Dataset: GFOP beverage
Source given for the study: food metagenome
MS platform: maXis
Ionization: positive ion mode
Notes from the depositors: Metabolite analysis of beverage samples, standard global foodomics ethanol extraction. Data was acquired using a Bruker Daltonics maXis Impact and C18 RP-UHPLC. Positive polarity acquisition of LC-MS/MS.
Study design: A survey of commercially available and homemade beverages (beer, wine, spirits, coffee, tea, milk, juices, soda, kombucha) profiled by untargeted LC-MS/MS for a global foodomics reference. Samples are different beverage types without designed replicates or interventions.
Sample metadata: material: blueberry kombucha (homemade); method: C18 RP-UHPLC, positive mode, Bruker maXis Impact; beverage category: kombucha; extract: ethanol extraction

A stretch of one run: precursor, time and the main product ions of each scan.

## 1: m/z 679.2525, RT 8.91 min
#1 365.1371=1000
#2 337.1053=541
#3 366.1402=289
#4 338.1081=148
#5 367.1408=52
#6 339.1105=47
#7 203.0540=36
#8 365.0455=24

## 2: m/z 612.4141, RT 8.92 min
#1 612.4166=1000
#2 337.1063=65
#3 389.2533=53

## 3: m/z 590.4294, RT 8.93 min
#1 533.2566=1000
#2 534.2579=400
#3 587.5458=324
#4 331.2164=138
#5 588.5485=125
#6 175.1361=112
#7 565.2769=106
#8 117.0918=91
#9 157.1240=91

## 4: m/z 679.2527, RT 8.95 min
#1 365.1367=1000
#2 337.1038=525
#3 366.1393=270
#4 338.1101=110
#5 367.1423=51
#6 600.1595=44
#7 602.1600=28
#8 203.0522=27
#9 339.1175=21

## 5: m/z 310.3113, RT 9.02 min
#1 310.3123=1000
#2 86.0609=111

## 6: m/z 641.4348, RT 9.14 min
#1 641.4351=1000
#2 337.1088=123

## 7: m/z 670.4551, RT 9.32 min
#1 670.4562=1000
#2 667.3959=40
#3 505.3388=38

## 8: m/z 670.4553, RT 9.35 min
#1 670.4577=1000
#2 337.1013=41

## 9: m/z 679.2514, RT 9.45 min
#1 365.1356=1000
#2 337.1053=460
#3 366.1409=262
#4 338.1064=104
#5 367.1423=29
#6 203.0542=17

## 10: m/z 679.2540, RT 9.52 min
#1 365.1366=1000
#2 337.1066=531
#3 366.1405=204
#4 338.1084=144
#5 367.1386=29
#6 175.1327=22
#7 117.0898=17

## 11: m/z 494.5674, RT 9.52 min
#1 494.5677=1000

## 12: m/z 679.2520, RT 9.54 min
#1 365.1370=1000
#2 337.1052=521
#3 366.1376=180
#4 338.1085=64
#5 337.0644=41
#6 367.1401=25
#7 677.4061=20
#8 203.0487=18
#9 233.1830=18
#10 243.0988=16
